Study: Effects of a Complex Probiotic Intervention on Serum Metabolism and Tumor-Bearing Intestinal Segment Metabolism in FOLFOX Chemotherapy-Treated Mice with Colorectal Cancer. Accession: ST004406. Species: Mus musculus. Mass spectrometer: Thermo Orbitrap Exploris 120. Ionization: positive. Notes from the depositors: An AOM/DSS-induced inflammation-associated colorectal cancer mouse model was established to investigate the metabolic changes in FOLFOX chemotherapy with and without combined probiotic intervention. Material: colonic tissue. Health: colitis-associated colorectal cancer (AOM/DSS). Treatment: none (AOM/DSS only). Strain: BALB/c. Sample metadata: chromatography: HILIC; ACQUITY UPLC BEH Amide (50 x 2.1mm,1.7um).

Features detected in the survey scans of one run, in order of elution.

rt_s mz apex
250 184.958 1.2e5
250 159.113 1.2e5
250 404.226 1.0e5
250 345.213 9.8e4
251 174.135 1.1e6
251 345.071 6.9e5
251 84.081 2.1e5
251 342.166 1.3e5
251 270.169 1.2e5
251 115.069 9.9e4
251 303.178 1.6e6
251 188.176 1.5e6
251 361.079 8.8e5
251 339.097 8.0e5
251 261.156 7.5e5
251 377.053 3.0e5
251 204.087 2.2e5
251 300.202 1.8e5
251 383.061 1.6e5
251 229.154 1.2e5
251 128.953 1.1e5
252 165.051 1.1e6
252 476.247 7.3e5
252 447.068 2.7e5
252 654.096 1.7e5
252 343.233 1.3e5
252 323.169 1.2e5
252 104.992 1.2e5
253 343.209 8.4e5
253 170.092 6.7e5
253 137.046 6.7e5
253 356.076 6.4e5
253 181.028 4.3e5
253 159.168 3.0e5
253 378.058 2.6e5
253 156.149 2.4e5
253 245.149 1.7e5
253 490.985 1.2e5
253 243.109 1.1e5
254 275.171 1.1e6
254 308.102 9.6e5
254 387.010 6.0e5
254 393.018 4.2e5
254 259.092 4.1e5
254 407.229 3.4e5
254 408.992 2.4e5
254 167.048 1.7e5
254 375.199 4.7e5
254 284.053 4.5e5
254 324.045 3.1e5
254 302.064 1.9e5
254 189.179 1.5e5
254 112.062 1.2e5
254 531.292 1.1e5
255 223.082 6.0e5
255 107.967 2.2e5
255 486.115 1.5e5
255 175.143 1.3e5
255 78.956 1.3e5
255 390.210 1.3e5
256 289.162 8.4e5
256 89.107 5.4e5
256 146.165 4.8e5
256 263.087 3.6e5
256 397.256 2.3e5
256 503.257 2.1e5
256 134.966 2.0e5
256 176.116 1.9e5
256 143.081 1.4e5
256 191.139 1.2e5
256 144.927 1.2e5
256 346.208 1.2e5
256 166.051 1.0e5
256 175.127 1.0e5
256 227.150 9.9e4
256 72.081 7.7e5
256 299.085 4.5e5
256 484.117 2.8e5
256 140.093 2.6e5
256 124.024 2.2e5
256 653.112 2.0e5
256 315.059 1.6e5
256 365.049 1.3e5
256 376.194 1.2e5
256 298.187 1.1e5
256 362.050 1.1e5
257 314.121 9.1e5
257 272.172 6.7e5
257 276.155 6.6e5
257 140.002 5.1e5
257 262.140 1.5e5
257 249.072 1.5e5
258 450.019 2.7e5
258 340.081 1.7e5
258 246.181 1.4e5
259 428.037 9.0e5
259 346.041 1.8e5
259 200.953 4.4e5
259 324.059 4.1e5
259 216.927 2.1e5
259 270.060 1.7e5
259 368.037 1.5e5
259 255.134 1.2e5
259 175.129 1.0e5
260 204.134 1.1e6
260 431.236 9.9e5
260 346.055 5.3e5
260 248.078 3.3e5
260 574.809 2.4e5
260 264.145 2.0e5
260 286.034 1.3e5
261 219.005 1.2e5
261 313.029 1.1e5
262 364.065 1.2e6
262 386.047 4.1e5
262 225.123 2.8e5
262 402.022 1.1e5
262 291.130 8.2e5
262 329.193 5.5e5
262 110.071 4.5e5
262 261.156 2.6e5
262 243.026 1.2e5
262 175.111 1.0e5
263 262.176 6.2e5
264 467.252 1.2e5
264 457.252 1.1e5
265 175.109 1.3e5
265 465.051 1.1e5
265 236.998 1.1e5
266 427.095 1.2e6
266 283.019 4.5e5
266 541.298 4.4e5
266 449.077 3.3e5
266 305.001 2.2e5
266 261.037 2.1e5
266 170.058 1.8e5
266 220.925 1.5e5
266 320.975 1.4e5
266 205.118 1.4e5
266 315.203 1.3e5
266 243.652 1.1e5
266 278.063 9.8e4
267 122.081 1.2e6
267 180.904 1.8e5
267 286.158 1.7e5
267 419.225 1.6e5
267 198.135 1.2e5
267 489.231 1.0e5
267 518.268 1.1e5
268 399.144 5.5e5
269 314.669 3.1e5
269 235.071 1.1e5
269 244.165 4.8e5
269 144.102 1.3e5
269 433.216 1.2e5
270 185.990 4.3e5
270 305.949 1.6e5
270 321.923 1.4e5
270 299.941 1.1e5
270 278.134 1.1e5
270 301.187 1.0e5
271 164.008 1.2e6
271 201.964 3.2e5
271 338.076 2.2e5
271 302.164 2.1e5
271 389.132 1.7e5
271 402.056 1.2e5
271 343.012 1.1e5
272 283.045 1.1e6
272 305.027 7.2e5
272 220.003 3.0e5
272 179.982 2.8e5
272 327.009 2.5e5
272 424.065 2.0e5
272 304.161 1.4e5
272 446.047 1.2e5
272 342.983 1.1e5
272 482.759 1.0e5
272 283.967 3.2e5
272 605.310 2.0e5
272 321.952 1.8e5
272 223.075 1.2e5
272 422.978 1.1e5
272 182.081 1.0e5
274 350.067 1.2e6
274 464.081 7.5e5
274 401.918 1.4e5
274 290.100 1.4e6
274 243.151 5.3e5
274 315.080 3.7e5
274 556.138 3.6e5
274 208.652 2.5e5
274 307.083 2.0e5
274 150.058 1.9e5
274 368.077 1.6e5
274 389.105 1.3e5
274 657.123 1.1e5
275 635.141 7.8e5
275 214.640 2.7e5
275 669.079 2.6e5
